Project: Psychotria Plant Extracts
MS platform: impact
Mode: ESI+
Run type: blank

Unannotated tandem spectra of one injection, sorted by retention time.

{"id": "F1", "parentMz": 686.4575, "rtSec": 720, "Mz": [128.957, 144.078, 175.140, 181.084, 193.085, 269.999, 339.250, 346.781, 355.110, 362.200, 388.882, 414.269, 421.242, 430.359, 465.186, 505.334, 529.238, 587.768, 601.473, 641.701, 642.468, 655.335], "rel_int": [60, 100, 84, 54, 96, 91, 74, 56, 58, 74, 81, 58, 70, 60, 61, 58, 72, 65, 70, 60, 74, 63]}

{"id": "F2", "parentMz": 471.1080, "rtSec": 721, "Mz": [116.051, 118.050, 128.144, 133.135, 166.949, 170.114, 172.114, 172.811, 173.081, 173.122, 173.199, 174.117, 208.087, 210.061, 242.925, 268.014, 287.009, 288.035, 362.185, 449.768, 469.394, 469.433], "rel_int": [100, 16, 19, 20, 16, 13, 79, 9, 16, 26, 6, 26, 24, 22, 27, 19, 7, 25, 7, 24, 22, 13]}

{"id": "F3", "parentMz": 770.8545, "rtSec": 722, "Mz": [158.964, 179.910, 202.960, 226.107, 226.954, 229.004, 237.095, 242.916, 243.938, 266.894, 317.917, 343.973, 351.172, 362.924, 430.913, 497.122, 543.861, 558.853, 699.474, 704.621, 727.473, 762.988], "rel_int": [38, 18, 15, 21, 100, 15, 14, 20, 16, 16, 23, 21, 14, 23, 26, 14, 21, 14, 14, 17, 16, 18]}

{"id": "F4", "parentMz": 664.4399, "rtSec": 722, "Mz": [123.006, 137.089, 139.004, 158.959, 172.111, 200.949, 226.947, 228.947, 253.863, 259.164, 267.275, 286.207, 307.265, 320.880, 325.883, 362.928, 427.214, 541.960, 639.414, 643.497, 662.482, 664.437], "rel_int": [24, 23, 20, 24, 20, 23, 33, 18, 22, 23, 20, 26, 22, 29, 19, 23, 19, 19, 23, 22, 41, 100]}

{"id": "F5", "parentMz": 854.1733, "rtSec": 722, "Mz": [158.968, 163.933, 168.919, 203.110, 204.958, 216.921, 217.121, 226.955, 227.197, 242.929, 254.993, 265.951, 310.904, 332.811, 362.932, 465.216, 474.128, 498.303, 511.910, 758.465, 809.063, 837.259], "rel_int": [32, 44, 39, 33, 33, 64, 34, 100, 38, 40, 38, 33, 44, 43, 34, 38, 38, 42, 32, 31, 30, 44]}

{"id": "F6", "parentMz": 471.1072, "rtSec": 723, "Mz": [114.910, 116.054, 117.060, 129.989, 138.123, 142.948, 148.015, 153.933, 158.964, 160.968, 170.096, 172.116, 173.121, 174.111, 194.942, 200.960, 204.093, 208.081, 213.020, 218.069, 290.021, 408.154], "rel_int": [10, 59, 13, 11, 13, 10, 10, 11, 10, 10, 10, 100, 21, 19, 14, 10, 13, 17, 13, 11, 11, 11]}

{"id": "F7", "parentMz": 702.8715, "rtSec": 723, "Mz": [131.071, 158.964, 159.969, 174.926, 226.951, 227.870, 228.952, 359.881, 365.061, 385.240, 424.876, 430.920, 436.237, 437.827, 499.320, 565.132, 664.917, 665.400, 665.949, 672.431, 685.588, 698.437], "rel_int": [15, 75, 11, 19, 100, 15, 16, 17, 13, 13, 11, 13, 13, 13, 17, 11, 16, 19, 38, 15, 12, 14]}

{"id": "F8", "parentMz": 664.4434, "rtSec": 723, "Mz": [116.054, 158.965, 173.013, 191.030, 226.945, 280.972, 311.294, 320.863, 321.928, 348.945, 380.206, 397.822, 419.230, 463.188, 473.101, 495.260, 495.312, 507.367, 639.353, 652.189, 662.492, 664.438], "rel_int": [29, 33, 26, 16, 18, 15, 15, 21, 17, 22, 15, 15, 20, 18, 16, 14, 16, 16, 15, 21, 14, 100]}

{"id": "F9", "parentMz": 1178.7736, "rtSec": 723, "Mz": [158.965, 226.952, 242.927, 265.972, 294.933, 320.840, 331.215, 362.923, 372.157, 404.912, 430.913, 498.907, 502.884, 540.880, 566.870, 567.908, 569.636, 592.835, 617.105, 625.777, 661.841, 1056.666], "rel_int": [28, 100, 18, 17, 16, 25, 17, 26, 18, 18, 19, 17, 19, 21, 44, 18, 22, 16, 18, 23, 17, 17]}

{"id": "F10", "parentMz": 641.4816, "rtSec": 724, "Mz": [121.013, 129.991, 134.985, 137.009, 138.987, 153.006, 158.963, 184.884, 217.115, 255.224, 261.083, 285.158, 325.064, 369.019, 392.276, 394.337, 406.311, 448.279, 577.372, 588.708, 622.441, 641.488], "rel_int": [58, 55, 70, 100, 79, 59, 76, 55, 70, 59, 59, 53, 61, 68, 55, 56, 53, 44, 50, 80, 74, 58]}

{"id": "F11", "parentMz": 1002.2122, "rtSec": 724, "Mz": [174.934, 181.969, 226.948, 303.977, 320.866, 386.857, 389.844, 407.202, 447.382, 472.910, 502.898, 505.400, 537.829, 582.841, 624.777, 636.487, 641.462, 642.468, 643.476, 654.804, 829.886, 942.680], "rel_int": [49, 57, 100, 54, 34, 61, 35, 34, 38, 46, 35, 33, 42, 41, 33, 35, 40, 35, 45, 33, 37, 42]}

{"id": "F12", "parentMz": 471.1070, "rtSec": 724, "Mz": [116.053, 117.057, 147.067, 158.959, 162.038, 172.117, 173.115, 174.117, 204.090, 204.938, 215.902, 234.043, 266.013, 271.033, 286.035, 294.889, 295.094, 355.279], "rel_int": [25, 9, 16, 12, 13, 100, 6, 10, 9, 10, 5, 6, 9, 7, 9, 12, 5, 11]}

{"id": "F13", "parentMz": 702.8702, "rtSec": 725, "Mz": [134.967, 158.962, 159.964, 162.050, 177.168, 224.938, 226.953, 294.944, 295.949, 320.865, 362.921, 366.798, 430.916, 493.259, 507.479, 568.151, 615.554, 665.462, 677.810, 694.928, 700.385, 700.453], "rel_int": [18, 70, 19, 18, 15, 20, 100, 15, 21, 25, 36, 12, 14, 20, 13, 21, 17, 17, 20, 14, 15, 21]}

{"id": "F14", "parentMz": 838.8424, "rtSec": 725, "Mz": [134.999, 158.956, 158.969, 165.069, 170.111, 172.121, 212.909, 226.816, 226.950, 228.953, 232.893, 252.874, 288.052, 292.964, 294.939, 336.926, 362.931, 362.992, 430.911, 524.828, 771.660, 801.545], "rel_int": [17, 16, 19, 23, 17, 16, 21, 17, 100, 16, 19, 19, 21, 22, 18, 16, 35, 29, 41, 18, 17, 18]}

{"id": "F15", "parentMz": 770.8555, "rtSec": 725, "Mz": [158.960, 159.962, 160.970, 207.812, 226.952, 227.948, 228.953, 265.961, 266.966, 269.071, 270.038, 294.936, 296.991, 308.890, 320.872, 360.864, 361.904, 362.935, 363.918, 434.875, 526.270, 767.425], "rel_int": [76, 29, 34, 38, 100, 37, 34, 40, 31, 28, 32, 29, 32, 37, 27, 45, 31, 44, 44, 32, 31, 35]}

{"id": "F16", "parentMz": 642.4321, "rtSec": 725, "Mz": [121.014, 137.012, 153.001, 171.018, 180.014, 184.888, 195.930, 282.904, 283.262, 301.218, 353.870, 371.167, 372.307, 373.289, 391.311, 409.285, 438.152, 582.472, 611.496, 639.424, 640.416, 640.451], "rel_int": [100, 46, 34, 44, 49, 34, 33, 39, 34, 37, 31, 49, 33, 30, 31, 46, 33, 36, 59, 30, 33, 32]}

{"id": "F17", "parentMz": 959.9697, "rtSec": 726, "Mz": [160.983, 198.959, 215.009, 226.952, 227.954, 252.868, 280.922, 301.215, 311.305, 362.924, 381.325, 388.835, 430.892, 466.235, 472.886, 493.211, 605.919, 642.468, 706.831, 744.824, 899.340, 924.523], "rel_int": [29, 21, 30, 100, 29, 23, 28, 23, 34, 28, 18, 18, 25, 27, 20, 20, 21, 20, 20, 21, 19, 19]}

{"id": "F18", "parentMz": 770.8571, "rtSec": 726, "Mz": [129.985, 135.006, 156.856, 158.967, 199.170, 226.953, 227.945, 279.892, 282.864, 294.872, 298.922, 352.808, 353.170, 362.929, 367.191, 430.931, 460.827, 474.770, 477.971, 653.568, 702.441, 751.089], "rel_int": [15, 14, 14, 15, 16, 100, 19, 11, 11, 15, 12, 13, 17, 15, 17, 20, 17, 14, 13, 11, 14, 11]}

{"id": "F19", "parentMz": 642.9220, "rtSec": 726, "Mz": [121.016, 122.016, 137.007, 139.006, 153.016, 170.974, 171.021, 174.942, 226.940, 255.165, 283.266, 301.225, 361.137, 362.917, 368.187, 371.179, 389.295, 391.300, 576.546, 609.122, 618.016, 640.446], "rel_int": [100, 60, 62, 38, 43, 65, 41, 54, 53, 36, 85, 49, 37, 51, 40, 42, 40, 37, 52, 41, 59, 55]}

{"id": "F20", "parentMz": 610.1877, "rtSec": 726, "Mz": [150.055, 161.193, 200.955, 219.813, 221.080, 222.126, 255.219, 268.004, 281.063, 283.058, 284.047, 285.009, 299.052, 300.064, 327.989, 355.069, 355.097, 370.382, 400.991, 402.976, 577.358, 607.389], "rel_int": [48, 48, 40, 45, 42, 40, 41, 40, 48, 44, 51, 57, 100, 41, 50, 68, 43, 39, 52, 45, 57, 42]}

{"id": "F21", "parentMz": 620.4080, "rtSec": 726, "Mz": [145.069, 184.886, 199.035, 213.008, 226.949, 238.848, 244.890, 252.087, 336.923, 379.876, 486.656, 499.241, 505.343, 507.018, 544.367, 554.406, 564.376, 615.446, 617.160, 617.264, 617.464, 618.471], "rel_int": [50, 46, 42, 60, 100, 38, 47, 37, 41, 36, 47, 50, 37, 62, 68, 46, 32, 33, 29, 37, 55, 36]}

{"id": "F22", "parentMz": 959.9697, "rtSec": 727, "Mz": [150.847, 158.972, 199.133, 225.048, 226.952, 227.963, 291.155, 335.106, 338.931, 355.425, 379.911, 430.920, 457.291, 514.800, 566.894, 586.827, 612.171, 719.827, 768.407, 771.936, 834.094, 957.212], "rel_int": [32, 29, 30, 38, 100, 31, 35, 34, 28, 26, 32, 29, 26, 31, 34, 32, 26, 26, 26, 36, 27, 30]}

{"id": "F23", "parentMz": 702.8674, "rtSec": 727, "Mz": [106.871, 158.964, 180.046, 226.950, 227.152, 227.951, 230.932, 256.897, 273.105, 282.914, 294.947, 359.142, 362.936, 364.887, 472.902, 498.911, 502.233, 629.093, 664.928, 665.020, 671.420, 699.995], "rel_int": [18, 52, 18, 100, 29, 15, 17, 18, 19, 21, 17, 18, 22, 16, 18, 20, 15, 18, 25, 16, 26, 19]}

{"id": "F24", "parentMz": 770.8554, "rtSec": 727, "Mz": [103.083, 158.963, 174.945, 178.849, 216.924, 226.954, 252.874, 258.904, 294.940, 319.900, 362.925, 363.918, 364.928, 386.053, 403.136, 430.909, 433.063, 592.157, 664.363, 733.309, 734.016, 767.585], "rel_int": [31, 82, 27, 20, 19, 100, 16, 18, 28, 31, 24, 19, 21, 22, 17, 16, 19, 18, 20, 19, 19, 17]}

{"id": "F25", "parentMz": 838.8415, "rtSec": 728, "Mz": [158.963, 158.981, 191.041, 226.951, 242.922, 262.861, 294.942, 316.977, 362.924, 362.955, 420.857, 430.922, 432.923, 437.182, 471.116, 499.908, 629.373, 631.972, 634.837, 668.540, 771.494, 837.046], "rel_int": [24, 16, 13, 100, 19, 15, 16, 13, 29, 14, 14, 24, 16, 13, 13, 15, 15, 13, 13, 15, 17, 14]}

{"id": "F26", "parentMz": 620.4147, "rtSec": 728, "Mz": [134.997, 146.007, 158.951, 158.976, 163.086, 214.953, 265.965, 272.910, 282.897, 320.854, 336.930, 391.229, 400.193, 545.366, 551.112, 554.218, 579.465, 584.390, 589.308, 618.149, 618.456, 620.412], "rel_int": [18, 20, 19, 16, 15, 17, 16, 16, 20, 15, 22, 17, 15, 25, 14, 17, 12, 20, 15, 21, 20, 100]}

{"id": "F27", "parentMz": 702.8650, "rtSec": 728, "Mz": [131.144, 158.965, 200.954, 204.958, 217.088, 226.951, 227.958, 255.066, 258.846, 291.892, 296.148, 313.316, 353.301, 359.855, 362.915, 374.900, 401.818, 431.921, 468.846, 665.964, 680.226, 700.110], "rel_int": [15, 94, 16, 13, 14, 100, 13, 14, 13, 15, 12, 14, 14, 15, 17, 13, 15, 15, 17, 13, 17, 13]}

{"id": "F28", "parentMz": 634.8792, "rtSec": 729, "Mz": [158.963, 170.878, 226.792, 226.864, 226.951, 227.947, 254.990, 280.892, 362.935, 438.181, 439.198, 507.941, 523.270, 589.206, 590.511, 598.388, 598.898, 599.401, 600.589, 601.453, 631.101, 632.112], "rel_int": [47, 16, 28, 13, 100, 13, 11, 10, 16, 11, 7, 18, 11, 18, 12, 37, 49, 20, 15, 8, 9, 14]}

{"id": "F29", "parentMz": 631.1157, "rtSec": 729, "Mz": [121.012, 158.961, 161.021, 211.026, 226.946, 227.948, 291.087, 293.881, 359.870, 426.178, 430.912, 436.794, 565.142, 598.409, 598.894, 599.394, 599.536, 599.892, 600.380, 627.452, 628.414, 628.958], "rel_int": [30, 25, 31, 29, 29, 27, 32, 22, 28, 24, 31, 32, 29, 100, 28, 35, 27, 24, 42, 23, 26, 30]}

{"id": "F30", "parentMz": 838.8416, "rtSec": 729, "Mz": [137.140, 158.964, 182.135, 190.058, 196.999, 225.084, 226.951, 242.928, 247.015, 295.947, 320.858, 324.791, 329.244, 362.922, 430.915, 498.907, 524.846, 543.958, 688.834, 750.831, 819.603, 837.126], "rel_int": [28, 20, 27, 18, 20, 20, 100, 19, 22, 22, 17, 17, 21, 37, 33, 23, 18, 21, 19, 23, 18, 18]}

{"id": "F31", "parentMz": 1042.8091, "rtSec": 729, "Mz": [154.004, 208.854, 208.889, 226.950, 227.954, 259.061, 268.160, 287.144, 294.947, 320.865, 362.926, 430.911, 459.895, 498.906, 572.133, 577.190, 634.932, 641.146, 646.332, 801.725, 804.777, 1020.479], "rel_int": [15, 24, 18, 77, 19, 20, 27, 18, 22, 17, 100, 52, 18, 44, 18, 21, 21, 23, 18, 16, 16, 16]}

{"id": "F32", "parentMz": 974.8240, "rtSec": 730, "Mz": [129.986, 158.964, 200.956, 226.894, 226.952, 227.950, 287.151, 292.130, 294.944, 306.906, 314.953, 320.853, 334.035, 362.925, 375.254, 430.909, 456.848, 460.826, 461.899, 467.369, 759.029, 785.655], "rel_int": [6, 24, 6, 4, 100, 7, 4, 4, 9, 5, 4, 5, 4, 15, 4, 12, 4, 4, 4, 4, 4, 5]}

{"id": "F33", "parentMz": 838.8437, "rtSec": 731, "Mz": [128.131, 129.987, 158.965, 178.921, 191.859, 205.814, 226.952, 227.958, 259.228, 282.051, 294.932, 343.217, 362.929, 430.919, 453.236, 567.890, 632.257, 634.902, 739.396, 768.506, 835.521, 836.004], "rel_int": [15, 14, 23, 14, 16, 11, 100, 11, 13, 15, 13, 15, 23, 15, 11, 12, 13, 12, 15, 11, 13, 11]}

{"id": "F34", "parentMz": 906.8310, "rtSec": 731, "Mz": [129.989, 158.965, 216.933, 226.951, 227.963, 252.874, 281.042, 301.207, 359.863, 362.928, 363.922, 408.472, 429.224, 430.086, 430.915, 462.815, 498.885, 498.925, 626.789, 741.492, 837.196, 837.587], "rel_int": [13, 34, 16, 100, 12, 12, 14, 16, 11, 31, 12, 12, 12, 12, 26, 13, 13, 12, 13, 11, 13, 11]}

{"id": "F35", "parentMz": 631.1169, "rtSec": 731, "Mz": [116.149, 162.946, 184.037, 190.967, 200.948, 215.265, 226.948, 250.884, 252.874, 256.227, 425.891, 441.320, 469.747, 565.137, 589.313, 598.384, 598.890, 599.378, 599.902, 610.001, 628.110, 628.409], "rel_int": [24, 30, 23, 27, 28, 24, 100, 27, 21, 23, 28, 21, 23, 24, 21, 28, 29, 35, 24, 32, 36, 34]}

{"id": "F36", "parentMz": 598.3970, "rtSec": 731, "Mz": [106.933, 158.976, 164.985, 178.964, 179.003, 180.979, 194.998, 196.979, 197.008, 210.985, 213.009, 214.982, 226.942, 229.002, 230.002, 239.953, 263.103, 281.102, 294.930, 350.966, 365.183, 598.391], "rel_int": [15, 15, 21, 15, 30, 24, 27, 20, 15, 16, 18, 15, 17, 22, 14, 16, 14, 14, 23, 15, 15, 100]}

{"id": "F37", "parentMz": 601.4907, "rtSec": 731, "Mz": [158.964, 164.985, 179.004, 180.012, 180.977, 181.976, 194.996, 210.988, 213.009, 226.949, 229.000, 241.046, 249.085, 250.100, 267.086, 449.295, 598.342, 598.404, 598.902, 599.392, 599.873, 601.495], "rel_int": [47, 31, 66, 30, 43, 25, 78, 30, 31, 45, 61, 30, 30, 32, 37, 25, 25, 76, 47, 100, 28, 31]}

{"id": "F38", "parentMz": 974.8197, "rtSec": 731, "Mz": [158.964, 197.986, 200.960, 226.952, 262.932, 284.882, 287.110, 294.947, 337.928, 362.929, 363.903, 430.908, 456.853, 472.828, 498.886, 520.192, 654.830, 702.862, 706.444, 786.431, 839.224, 971.781], "rel_int": [26, 23, 21, 100, 26, 23, 21, 27, 24, 55, 22, 76, 24, 25, 34, 25, 21, 28, 29, 25, 29, 25]}

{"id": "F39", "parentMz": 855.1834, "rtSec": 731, "Mz": [174.942, 197.963, 200.957, 226.948, 239.956, 242.928, 243.949, 244.849, 294.926, 362.924, 366.070, 388.851, 431.929, 467.232, 471.109, 669.194, 689.331, 738.417, 809.680, 826.553, 843.721, 853.427], "rel_int": [28, 34, 31, 100, 28, 33, 40, 33, 36, 35, 32, 45, 35, 28, 39, 29, 32, 34, 37, 29, 34, 29]}

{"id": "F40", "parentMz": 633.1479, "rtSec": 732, "Mz": [129.855, 158.891, 158.965, 216.921, 226.953, 243.826, 252.876, 320.865, 351.866, 362.925, 363.162, 513.094, 532.061, 562.354, 565.132, 598.401, 598.849, 629.532, 630.302, 630.556, 631.416, 633.146], "rel_int": [29, 30, 85, 20, 84, 21, 25, 21, 28, 24, 32, 19, 19, 29, 22, 28, 26, 31, 27, 28, 17, 100]}

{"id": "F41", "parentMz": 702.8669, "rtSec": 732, "Mz": [158.966, 174.932, 226.903, 226.950, 227.951, 228.962, 238.965, 265.978, 291.984, 294.941, 295.001, 311.055, 329.240, 420.898, 430.928, 435.178, 436.832, 484.344, 496.846, 544.065, 640.219, 669.956], "rel_int": [49, 30, 28, 100, 20, 18, 27, 20, 24, 19, 14, 20, 25, 19, 19, 25, 18, 15, 29, 14, 20, 18]}

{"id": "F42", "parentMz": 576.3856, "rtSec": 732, "Mz": [129.985, 158.951, 166.086, 176.100, 270.237, 299.359, 336.915, 366.973, 371.374, 379.895, 407.805, 428.185, 501.355, 540.311, 557.475, 565.061, 567.742, 572.071, 573.433, 574.358, 576.382], "rel_int": [15, 20, 17, 20, 21, 13, 12, 26, 10, 9, 16, 22, 15, 27, 15, 17, 14, 17, 11, 15, 100]}

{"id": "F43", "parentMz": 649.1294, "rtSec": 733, "Mz": [120.992, 122.021, 137.130, 149.044, 158.954, 173.123, 226.952, 229.037, 243.928, 336.915, 362.905, 370.884, 394.898, 475.103, 527.398, 560.453, 608.041, 618.827, 621.434, 630.536, 646.656, 647.339], "rel_int": [42, 58, 52, 40, 90, 62, 100, 42, 39, 36, 39, 32, 40, 30, 39, 40, 48, 54, 61, 42, 50, 40]}

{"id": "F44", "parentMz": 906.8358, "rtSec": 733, "Mz": [137.063, 158.961, 174.937, 175.812, 197.969, 217.948, 226.952, 227.038, 260.884, 265.954, 283.265, 291.273, 294.919, 362.923, 375.154, 430.916, 443.920, 498.904, 535.331, 727.381, 750.995, 904.012], "rel_int": [13, 15, 13, 15, 14, 18, 100, 25, 11, 14, 14, 11, 11, 48, 13, 21, 11, 13, 15, 13, 13, 14]}

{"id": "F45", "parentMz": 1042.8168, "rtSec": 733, "Mz": [129.991, 135.004, 197.975, 226.952, 247.147, 268.927, 362.935, 363.915, 414.212, 430.913, 431.907, 468.898, 498.900, 535.823, 566.876, 566.891, 634.817, 664.055, 674.678, 702.852, 726.732, 829.101], "rel_int": [34, 28, 41, 100, 29, 32, 50, 29, 29, 81, 35, 34, 86, 30, 48, 34, 35, 29, 33, 29, 30, 33]}

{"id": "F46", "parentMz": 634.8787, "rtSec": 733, "Mz": [118.858, 158.961, 162.055, 184.885, 202.931, 226.952, 251.092, 320.869, 362.932, 431.391, 495.871, 498.822, 586.537, 597.963, 598.397, 598.904, 599.371, 599.424, 610.660, 631.171, 633.063, 633.140], "rel_int": [22, 53, 23, 23, 19, 100, 24, 22, 25, 17, 30, 21, 16, 20, 17, 29, 39, 17, 20, 33, 16, 36]}

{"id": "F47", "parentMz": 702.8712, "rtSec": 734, "Mz": [134.999, 158.965, 163.208, 192.074, 197.191, 197.969, 200.952, 226.952, 227.943, 256.734, 270.928, 313.178, 351.164, 362.925, 380.396, 425.324, 519.344, 542.872, 598.903, 639.549, 670.863, 700.632], "rel_int": [17, 44, 15, 18, 16, 14, 13, 100, 24, 17, 15, 15, 12, 24, 19, 12, 24, 14, 20, 16, 21, 15]}

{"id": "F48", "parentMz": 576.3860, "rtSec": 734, "Mz": [111.051, 129.991, 147.993, 151.197, 168.010, 200.954, 211.095, 240.215, 243.118, 361.276, 366.748, 367.881, 371.163, 371.927, 417.996, 506.229, 540.340, 545.231, 573.424, 573.485, 573.519, 576.382], "rel_int": [63, 66, 61, 47, 7, 34, 87, 39, 51, 34, 14, 59, 27, 21, 36, 36, 34, 16, 100, 51, 51, 69]}

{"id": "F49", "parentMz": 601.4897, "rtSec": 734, "Mz": [129.989, 142.943, 151.023, 153.023, 164.983, 180.001, 180.997, 194.997, 196.977, 197.015, 198.015, 198.986, 210.992, 211.987, 226.957, 229.001, 233.042, 265.089, 598.407, 598.882, 598.902, 599.385], "rel_int": [38, 42, 34, 36, 62, 39, 44, 59, 45, 59, 41, 71, 58, 35, 51, 71, 35, 39, 100, 41, 55, 35]}

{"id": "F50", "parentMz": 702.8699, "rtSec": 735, "Mz": [118.087, 118.943, 131.984, 137.940, 153.087, 158.967, 184.020, 226.951, 227.957, 228.958, 231.038, 237.113, 288.924, 327.930, 397.223, 415.213, 430.899, 431.925, 517.300, 609.602, 635.097, 682.772], "rel_int": [27, 23, 20, 21, 20, 73, 29, 100, 20, 31, 21, 27, 20, 22, 19, 22, 21, 22, 23, 19, 21, 20]}

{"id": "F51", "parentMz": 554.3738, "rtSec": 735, "Mz": [138.153, 156.983, 202.784, 244.124, 285.037, 299.359, 310.290, 311.294, 435.240, 439.865, 461.168, 486.343, 488.259, 489.817, 517.857, 518.337, 546.821, 548.088, 551.373, 551.606, 552.322, 554.376], "rel_int": [7, 8, 14, 10, 9, 12, 11, 10, 8, 8, 10, 10, 9, 10, 15, 9, 5, 5, 10, 10, 9, 100]}

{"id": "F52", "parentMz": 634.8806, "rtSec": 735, "Mz": [122.845, 128.945, 149.138, 158.967, 213.011, 226.951, 305.012, 330.270, 362.867, 362.940, 444.398, 474.300, 493.281, 505.369, 541.301, 567.126, 571.476, 598.892, 609.347, 614.753, 633.062, 633.323], "rel_int": [26, 23, 28, 83, 33, 100, 29, 34, 29, 36, 36, 24, 28, 26, 34, 39, 26, 78, 30, 29, 34, 24]}

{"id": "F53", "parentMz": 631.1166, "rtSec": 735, "Mz": [110.875, 118.999, 158.964, 180.025, 197.972, 206.136, 226.949, 227.143, 252.880, 288.931, 293.710, 329.243, 355.177, 427.201, 447.264, 521.386, 562.368, 579.114, 598.892, 628.435, 628.524, 628.898], "rel_int": [27, 26, 32, 26, 33, 24, 100, 25, 25, 24, 28, 33, 20, 28, 28, 22, 24, 50, 54, 42, 19, 40]}

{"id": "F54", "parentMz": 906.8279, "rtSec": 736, "Mz": [158.965, 226.950, 242.925, 265.793, 296.881, 299.069, 318.271, 362.930, 363.925, 401.439, 430.904, 430.965, 432.910, 593.290, 605.913, 625.608, 635.504, 702.255, 713.481, 837.587, 903.079, 903.916], "rel_int": [18, 100, 19, 17, 20, 19, 17, 18, 17, 17, 24, 17, 22, 26, 19, 18, 17, 20, 18, 19, 23, 21]}

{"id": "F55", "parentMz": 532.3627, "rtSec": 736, "Mz": [135.092, 135.865, 136.867, 179.006, 209.897, 230.156, 238.162, 284.325, 292.174, 308.113, 311.265, 317.799, 325.954, 329.245, 330.349, 363.750, 415.160, 485.378, 496.846, 515.359, 529.365, 530.442], "rel_int": [42, 44, 24, 52, 30, 29, 17, 45, 34, 31, 32, 29, 34, 100, 39, 57, 34, 27, 42, 18, 30, 36]}

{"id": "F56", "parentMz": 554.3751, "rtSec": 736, "Mz": [106.948, 147.000, 155.058, 158.954, 200.954, 226.945, 298.358, 320.038, 329.218, 427.284, 459.396, 485.378, 497.294, 499.885, 507.285, 539.737, 540.648, 544.083, 551.312, 551.608, 551.648, 554.381], "rel_int": [19, 11, 19, 16, 15, 21, 20, 12, 6, 17, 22, 12, 11, 14, 12, 9, 18, 24, 13, 18, 18, 100]}

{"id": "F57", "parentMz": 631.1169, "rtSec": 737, "Mz": [158.963, 212.013, 226.950, 272.230, 294.868, 301.207, 374.272, 499.360, 528.303, 565.127, 598.392, 598.435, 599.377, 611.063, 613.491, 627.421, 627.915, 628.119, 628.598, 629.412, 629.492, 631.126], "rel_int": [40, 24, 100, 16, 19, 23, 20, 16, 18, 13, 20, 24, 26, 14, 17, 14, 12, 19, 14, 20, 20, 25]}

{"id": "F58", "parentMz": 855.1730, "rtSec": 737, "Mz": [139.908, 158.954, 226.952, 242.906, 243.934, 279.695, 285.077, 310.904, 329.241, 331.254, 361.136, 362.932, 379.903, 398.251, 421.147, 466.195, 483.175, 491.166, 572.466, 667.830, 763.130, 785.554], "rel_int": [41, 42, 100, 43, 41, 60, 45, 52, 46, 46, 41, 46, 54, 44, 42, 67, 43, 43, 45, 44, 59, 46]}

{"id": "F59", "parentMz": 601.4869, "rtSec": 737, "Mz": [129.991, 131.071, 164.987, 179.004, 181.972, 194.998, 196.011, 196.979, 197.007, 197.977, 198.987, 210.994, 213.008, 213.965, 215.008, 226.950, 230.748, 265.060, 330.246, 532.337, 598.895, 599.382], "rel_int": [50, 44, 54, 87, 52, 47, 47, 58, 66, 62, 46, 94, 55, 52, 53, 52, 56, 48, 100, 45, 98, 47]}

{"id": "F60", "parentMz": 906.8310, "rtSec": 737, "Mz": [158.969, 213.098, 214.947, 226.951, 265.956, 281.800, 329.227, 329.248, 388.858, 418.215, 430.906, 465.205, 467.223, 498.889, 547.812, 566.912, 587.555, 665.399, 670.151, 703.479, 770.780, 839.240], "rel_int": [21, 23, 17, 100, 19, 17, 18, 41, 17, 15, 42, 26, 16, 17, 23, 25, 16, 17, 21, 17, 20, 16]}

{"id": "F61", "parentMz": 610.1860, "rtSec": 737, "Mz": [147.064, 149.045, 184.942, 222.075, 223.079, 239.089, 240.104, 265.017, 266.993, 267.991, 281.051, 285.005, 299.052, 327.981, 329.258, 330.255, 355.063, 356.067, 400.978, 576.375, 576.874, 577.405], "rel_int": [56, 56, 49, 65, 42, 100, 44, 41, 71, 54, 76, 44, 46, 44, 43, 41, 51, 89, 49, 52, 88, 41]}

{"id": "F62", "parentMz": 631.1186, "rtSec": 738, "Mz": [140.937, 158.963, 226.947, 255.234, 265.968, 275.098, 301.214, 302.075, 353.196, 353.896, 477.218, 511.121, 531.341, 531.851, 576.870, 578.051, 598.377, 598.883, 599.410, 629.347, 629.499, 629.617], "rel_int": [37, 100, 77, 31, 27, 25, 34, 21, 36, 32, 25, 24, 31, 43, 37, 36, 62, 28, 27, 38, 40, 26]}

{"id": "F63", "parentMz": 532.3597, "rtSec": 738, "Mz": [128.954, 139.029, 158.964, 159.967, 193.049, 194.992, 226.957, 330.246, 354.383, 473.313, 529.370, 529.416, 530.369], "rel_int": [62, 58, 98, 47, 57, 62, 100, 47, 35, 78, 72, 75, 73]}
